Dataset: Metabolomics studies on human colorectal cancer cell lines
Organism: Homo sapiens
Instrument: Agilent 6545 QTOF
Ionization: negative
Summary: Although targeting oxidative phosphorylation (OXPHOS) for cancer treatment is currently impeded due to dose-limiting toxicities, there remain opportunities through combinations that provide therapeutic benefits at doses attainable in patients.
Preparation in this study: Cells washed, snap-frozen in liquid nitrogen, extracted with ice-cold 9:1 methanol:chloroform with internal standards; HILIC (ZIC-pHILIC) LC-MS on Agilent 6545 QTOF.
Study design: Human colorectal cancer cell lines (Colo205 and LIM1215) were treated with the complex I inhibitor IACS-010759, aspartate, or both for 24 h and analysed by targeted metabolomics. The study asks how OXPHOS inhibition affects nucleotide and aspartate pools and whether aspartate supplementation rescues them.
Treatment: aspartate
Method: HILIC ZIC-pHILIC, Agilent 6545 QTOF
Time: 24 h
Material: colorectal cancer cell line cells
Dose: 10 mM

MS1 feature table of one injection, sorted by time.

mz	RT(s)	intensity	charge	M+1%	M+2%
181.006	424	4.2e3	-	-	-
165.000	424	3.7e3	-	-	-
265.148	424	3.5e3	-	-	-
96.009	424	2.7e3	-	-	-
312.191	424	2.2e3	-	-	-
293.196	425	3.7e3	-	-	-
340.203	425	2.5e3	-	-	-
111.000	425	3.5e3	-	-	-
197.958	425	2.8e3	-	-	-
994.936	425	2.6e3	-	-	-
325.204	426	7.9e3	-	-	-
240.161	426	2.7e3	-	-	-
233.039	426	2.7e3	-	-	-
372.098	426	2.5e3	-	-	-
258.921	427	7.0e3	-	-	-
112.985	427	5.2e3	-	-	-
416.111	427	5.1e3	-	-	-
344.999	427	4.8e3	-	-	-
258.940	427	3.7e3	-	-	-
242.961	427	3.6e3	-	-	-
388.991	427	3.2e3	-	-	-
480.970	427	2.4e3	-	-	-
116.934	427	2.2e3	-	-	-
339.199	427	8.6e3	-	-	-
164.984	427	7.6e3	-	-	-
339.221	427	5.2e3	-	-	-
163.988	427	3.9e3	-	-	-
138.987	427	2.2e3	-	-	-
352.097	428	9.0e3	-	-	-
198.970	428	5.1e3	-	-	-
220.936	428	3.4e3	-	-	-
561.877	428	3.0e3	-	-	-
743.542	428	2.1e3	-	-	-
498.953	429	8.4e3	-	-	-
302.927	429	3.2e3	-	-	-
144.992	429	2.7e3	-	-	-
164.003	429	2.1e3	-	-	-
68.996	429	2.0e3	-	-	-
90.010	429	8.5e3	-	-	-
987.011	429	7.3e3	1	27	-
114.936	429	3.3e3	-	-	-
338.908	430	4.4e3	-	-	-
260.128	430	4.1e3	-	-	-
644.985	430	2.8e3	-	-	-
373.105	430	2.1e3	-	-	-
294.982	431	6.7e3	-	-	-
239.157	431	6.7e3	-	-	-
281.002	431	5.0e3	-	-	-
241.162	431	3.0e3	-	-	-
154.087	431	2.7e3	-	-	-
149.994	431	2.2e3	-	-	-
788.156	431	2.2e3	-	-	-
341.181	431	7.7e3	-	-	-
66.010	431	7.3e3	-	-	-
115.076	431	6.6e3	-	-	-
388.989	431	5.6e3	-	-	-
173.081	431	5.5e3	-	-	-
127.053	431	5.3e3	-	-	-
729.086	431	5.2e3	-	-	-
227.147	431	5.2e3	-	-	-
241.143	431	4.9e3	-	-	-
66.020	431	4.5e3	-	-	-
147.043	431	4.2e3	-	-	-
290.991	431	4.2e3	-	-	-
157.050	431	3.9e3	-	-	-
115.090	431	3.9e3	-	-	-
143.071	431	3.7e3	-	-	-
228.159	431	3.7e3	-	-	-
101.061	431	3.6e3	-	-	-
242.175	431	3.4e3	-	-	-
83.050	431	3.3e3	-	-	-
235.189	431	3.3e3	-	-	-
212.165	431	2.5e3	-	-	-
271.116	431	2.5e3	-	-	-
202.108	431	2.3e3	-	-	-
214.145	432	9.5e3	-	-	-
121.041	432	8.5e3	-	-	-
216.124	432	8.2e3	-	-	-
171.029	432	8.0e3	-	-	-
200.129	432	7.9e3	-	-	-
156.005	432	7.7e3	-	-	-
235.169	432	7.2e3	-	-	-
187.061	432	6.7e3	-	-	-
156.996	432	6.3e3	-	-	-
303.164	432	6.2e3	-	-	-
192.066	432	6.2e3	-	-	-
289.151	432	6.1e3	-	-	-
171.065	432	5.3e3	-	-	-
143.036	432	5.3e3	-	-	-
309.101	432	4.9e3	-	-	-
172.986	432	4.7e3	-	-	-
317.159	432	4.7e3	-	-	-
158.082	432	4.6e3	-	-	-
215.091	432	4.6e3	-	-	-
216.142	432	4.5e3	-	-	-
214.163	432	4.5e3	-	-	-
201.076	432	4.3e3	-	-	-
213.076	432	4.2e3	-	-	-
199.061	432	4.2e3	-	-	-
156.021	432	4.2e3	-	-	-
152.986	432	4.1e3	-	-	-
300.119	432	4.0e3	-	-	-
943.529	432	3.9e3	1	60	-
148.044	432	3.8e3	-	-	-
182.012	432	3.7e3	-	-	-
200.146	432	3.7e3	-	-	-
188.093	432	3.6e3	-	-	-
1052.335	432	3.6e3	-	-	-
157.012	432	3.6e3	-	-	-
87.008	432	3.6e3	-	-	-
79.958	432	3.5e3	-	-	-
211.097	432	3.5e3	-	-	-
185.046	432	3.4e3	-	-	-
230.140	432	3.4e3	-	-	-
231.086	432	3.3e3	-	-	-
233.102	432	3.3e3	-	-	-
117.056	432	3.2e3	-	-	-
261.132	432	3.2e3	-	-	-
275.112	432	3.1e3	-	-	-
189.112	432	3.1e3	-	-	-
291.144	432	3.1e3	-	-	-
285.133	432	3.1e3	-	-	-
1002.321	432	3.0e3	-	-	-
915.497	432	3.0e3	-	-	-
217.127	432	2.9e3	-	-	-
185.080	432	2.9e3	-	-	-
226.108	432	2.9e3	-	-	-
179.050	432	2.8e3	-	-	-
220.065	432	2.8e3	-	-	-
273.132	432	2.5e3	-	-	-
113.061	432	2.4e3	-	-	-
125.061	432	2.2e3	-	-	-
99.045	432	2.2e3	-	-	-
261.152	432	2.1e3	-	-	-
262.143	432	2.0e3	-	-	-
173.116	432	2.0e3	-	-	-
124.991	433	9.0e3	-	-	-
189.076	433	6.9e3	-	-	-
99.009	433	6.5e3	-	-	-
129.055	433	6.4e3	-	-	-
375.030	433	6.1e3	1	28	-
203.092	433	5.8e3	-	-	-
246.134	433	5.8e3	-	-	-
243.123	433	5.3e3	-	-	-
125.004	433	5.0e3	-	-	-
229.109	433	4.7e3	-	-	-
217.107	433	4.4e3	-	-	-
514.672	433	4.2e3	-	-	-
243.159	433	4.1e3	-	-	-
345.153	433	3.6e3	-	-	-
260.150	433	3.4e3	-	-	-
251.115	433	3.2e3	-	-	-
96.960	433	3.2e3	-	-	-
331.139	433	3.0e3	-	-	-
129.070	433	3.0e3	-	-	-
388.197	433	3.0e3	-	-	-
246.153	433	2.9e3	-	-	-
182.030	433	2.7e3	-	-	-
257.139	433	2.7e3	-	-	-
319.139	433	2.5e3	-	-	-
158.097	433	2.3e3	-	-	-
175.097	433	2.2e3	-	-	-
99.021	433	2.6e3	-	-	-
98.956	439	2.1e3	-	-	-
342.023	439	2.1e3	-	-	-
373.088	441	2.5e3	-	-	-
471.966	444	2.9e3	-	-	-
163.988	444	2.0e3	-	-	-
544.993	445	2.6e3	-	-	-
165.000	445	2.3e3	-	-	-
189.034	446	2.7e3	-	-	-
434.123	447	2.2e3	-	-	-
217.083	448	2.3e3	-	-	-
267.090	448	2.7e3	-	-	-
171.040	450	2.0e3	-	-	-
137.035	450	5.9e3	-	-	-
416.112	452	4.2e3	-	-	-
137.050	453	3.1e3	-	-	-
394.998	454	3.7e3	-	-	-
233.039	454	2.6e3	-	-	-
231.002	454	4.0e3	-	-	-
180.034	454	2.3e3	-	-	-
257.924	455	2.0e3	-	-	-
247.452	456	3.7e3	-	-	-
331.001	456	2.7e3	-	-	-
339.222	456	2.6e3	-	-	-
693.971	456	2.0e3	-	-	-
391.097	456	2.4e3	-	-	-
191.099	458	4.2e3	-	-	-
302.928	458	2.4e3	-	-	-
154.037	458	2.2e3	-	-	-
208.025	458	2.9e3	-	-	-
93.046	458	2.2e3	-	-	-
353.101	459	2.0e3	-	-	-
235.025	459	1.9e3	-	-	-
416.111	460	4.5e3	-	-	-
80.965	461	2.7e3	-	-	-
191.083	462	7.0e3	-	-	-
134.006	462	6.5e3	-	-	-
177.038	462	6.0e3	-	-	-
444.994	462	3.4e3	-	-	-
240.160	462	2.0e3	-	-	-
120.053	462	5.1e3	-	-	-
373.102	463	2.1e3	-	-	-
188.035	464	8.1e3	-	-	-
188.052	464	4.2e3	-	-	-
281.003	465	3.5e3	-	-	-
295.002	465	2.6e3	-	-	-
297.172	465	2.3e3	-	-	-
594.989	465	2.3e3	-	-	-
251.031	465	2.3e3	-	-	-
231.002	466	4.0e3	-	-	-
112.028	467	3.1e3	-	-	-
434.123	467	3.0e3	-	-	-
112.015	468	6.2e3	-	-	-
253.017	468	3.1e3	-	-	-
98.956	468	2.0e3	-	-	-
394.997	470	4.0e3	-	-	-
437.089	471	2.0e3	-	-	-
168.082	471	4.2e3	-	-	-
344.999	472	3.6e3	-	-	-
247.450	472	3.4e3	-	-	-
233.039	473	3.0e3	-	-	-
168.066	474	8.8e3	-	-	-
338.906	474	2.1e3	-	-	-
251.029	474	2.0e3	-	-	-
96.978	475	2.3e3	-	-	-
418.099	477	4.0e3	-	-	-
444.996	477	3.2e3	-	-	-
250.980	478	2.8e3	-	-	-
594.990	479	2.5e3	-	-	-
544.993	480	3.0e3	-	-	-
357.931	481	2.0e3	-	-	-
245.918	481	2.6e3	-	-	-
373.104	481	1.9e3	-	-	-
251.033	483	2.1e3	-	-	-
120.053	483	5.8e3	-	-	-
189.033	484	3.2e3	-	-	-
166.070	484	2.3e3	-	-	-
394.998	485	3.8e3	-	-	-
331.001	485	2.4e3	-	-	-
418.098	489	4.3e3	-	-	-
440.871	489	2.3e3	-	-	-
344.063	490	2.6e3	-	-	-
311.188	491	6.0e3	-	-	-
339.220	491	3.4e3	-	-	-
302.927	491	2.1e3	-	-	-
197.958	491	2.0e3	-	-	-
437.088	491	2.0e3	-	-	-
560.899	493	7.6e3	-	-	-
471.966	494	3.9e3	-	-	-
220.936	495	3.1e3	-	-	-
247.452	496	3.5e3	-	-	-
469.944	496	3.0e3	-	-	-
108.020	498	2.1e3	-	-	-
138.019	499	2.3e3	-	-	-
320.895	500	2.5e3	-	-	-
252.034	500	9.1e3	-	-	-
331.001	501	2.6e3	-	-	-
120.053	503	4.8e3	-	-	-
172.098	503	3.0e3	-	-	-
344.062	504	2.1e3	-	-	-
594.988	504	2.0e3	-	-	-
139.999	504	2.0e3	-	-	-
96.978	506	2.1e3	-	-	-
353.100	508	2.4e3	-	-	-
331.001	508	2.7e3	-	-	-
799.135	509	2.3e3	-	-	-
262.988	510	2.0e3	-	-	-
352.097	511	9.6e3	-	-	-
434.123	511	2.9e3	-	-	-
251.030	512	2.9e3	-	-	-
250.977	512	2.8e3	-	-	-
297.173	512	2.9e3	-	-	-
560.900	513	8.2e3	-	-	-
418.098	513	4.5e3	-	-	-
297.153	514	4.9e3	-	-	-
416.111	514	4.9e3	-	-	-
394.998	514	3.8e3	-	-	-
400.078	514	2.1e3	-	-	-
807.990	515	3.1e3	-	-	-
120.053	518	5.1e3	-	-	-
239.158	518	4.5e3	-	-	-
444.996	518	3.4e3	-	-	-
188.060	518	3.1e3	-	-	-
344.061	518	2.0e3	-	-	-
250.977	519	2.5e3	-	-	-
187.078	521	8.2e3	-	-	-
281.118	521	5.9e3	-	-	-
339.220	522	3.1e3	-	-	-
244.099	523	2.2e3	-	-	-
418.099	523	4.4e3	-	-	-
188.060	523	2.8e3	-	-	-
302.927	523	2.2e3	-	-	-
352.097	524	9.3e3	-	-	-
293.196	525	2.7e3	-	-	-
247.450	526	3.3e3	-	-	-
344.041	527	3.6e3	-	-	-
544.992	527	2.8e3	-	-	-
603.987	527	2.8e3	-	-	-
188.054	528	2.6e3	-	-	-
344.061	528	2.3e3	-	-	-
560.900	529	7.5e3	-	-	-
189.036	529	2.9e3	-	-	-
320.895	529	2.0e3	-	-	-
87.009	530	3.3e3	-	-	-
120.053	531	5.2e3	-	-	-
693.971	531	2.1e3	-	-	-
171.013	532	2.1e3	-	-	-
391.093	533	2.7e3	-	-	-
331.000	534	2.6e3	-	-	-
373.083	536	4.0e3	-	-	-
247.458	536	3.2e3	-	-	-
262.989	537	2.0e3	-	-	-
436.087	537	7.6e3	-	-	-
1007.001	539	2.3e3	-	-	-
560.900	541	7.7e3	-	-	-
372.098	541	2.5e3	-	-	-
416.111	542	5.0e3	-	-	-
265.148	542	3.0e3	-	-	-
326.031	542	3.1e3	-	-	-
394.998	543	4.5e3	-	-	-
253.019	543	2.9e3	-	-	-
295.002	543	2.8e3	-	-	-
603.985	544	2.5e3	-	-	-
594.989	544	2.0e3	-	-	-
96.978	545	2.8e3	-	-	-
419.079	545	2.1e3	-	-	-
234.955	545	2.0e3	-	-	-
444.995	546	3.3e3	-	-	-
331.001	546	2.6e3	-	-	-
498.978	548	2.3e3	-	-	-
172.974	549	3.2e3	-	-	-
195.005	549	2.9e3	-	-	-
195.033	550	5.5e3	-	-	-
416.111	550	4.6e3	-	-	-
110.976	550	4.4e3	-	-	-
394.998	550	4.1e3	-	-	-
434.122	550	3.0e3	-	-	-
247.454	551	3.3e3	-	-	-
438.965	552	2.2e3	-	-	-
281.003	552	4.5e3	-	-	-
436.110	552	3.9e3	-	-	-
253.017	552	3.5e3	-	-	-
344.050	553	2.7e3	-	-	-
347.103	554	3.2e3	-	-	-
471.966	555	2.6e3	-	-	-
195.051	555	2.6e3	-	-	-
744.955	555	2.0e3	-	-	-
120.053	556	5.2e3	-	-	-
233.039	556	3.5e3	-	-	-
326.030	556	2.8e3	-	-	-
321.101	557	4.0e3	-	-	-
353.100	558	2.8e3	-	-	-
558.309	558	2.0e3	-	-	-
244.119	560	2.5e3	-	-	-
344.059	560	2.3e3	-	-	-
256.059	560	2.0e3	-	-	-
220.108	560	6.2e3	-	-	-
549.174	560	2.0e3	-	-	-
189.048	560	2.0e3	-	-	-
111.000	561	3.0e3	-	-	-
226.089	561	2.3e3	-	-	-
240.085	562	6.7e3	-	-	-
244.099	562	5.0e3	-	-	-
240.103	562	3.5e3	-	-	-
530.305	562	2.3e3	-	-	-
282.121	562	2.0e3	-	-	-
418.099	562	4.4e3	-	-	-
253.015	562	2.8e3	-	-	-
401.056	562	1.9e3	-	-	-
530.279	563	4.1e3	-	-	-
262.067	563	3.7e3	-	-	-
321.080	564	6.8e3	-	-	-
146.096	564	6.6e3	-	-	-
88.052	565	5.9e3	-	-	-
445.201	565	4.6e3	-	-	-
399.057	565	2.4e3	-	-	-
329.115	565	2.2e3	-	-	-
211.097	565	4.4e3	-	-	-
293.197	565	2.2e3	-	-	-
400.055	566	7.8e3	-	-	-
571.186	566	4.9e3	1	39	-
247.452	566	3.2e3	-	-	-
220.126	566	2.6e3	-	-	-
544.294	567	3.4e3	1	36	-
456.235	567	3.3e3	-	-	-
456.260	567	2.1e3	-	-	-
459.196	567	2.0e3	-	-	-
392.091	567	4.2e3	-	-	-
144.030	567	2.8e3	-	-	-
297.173	567	2.3e3	-	-	-
392.067	568	7.0e3	-	-	-
416.111	568	4.4e3	-	-	-
98.956	568	2.3e3	-	-	-
86.012	569	8.8e3	-	-	-
434.122	569	2.8e3	-	-	-
444.996	569	3.4e3	-	-	-
445.223	569	2.4e3	-	-	-
133.992	569	2.4e3	-	-	-
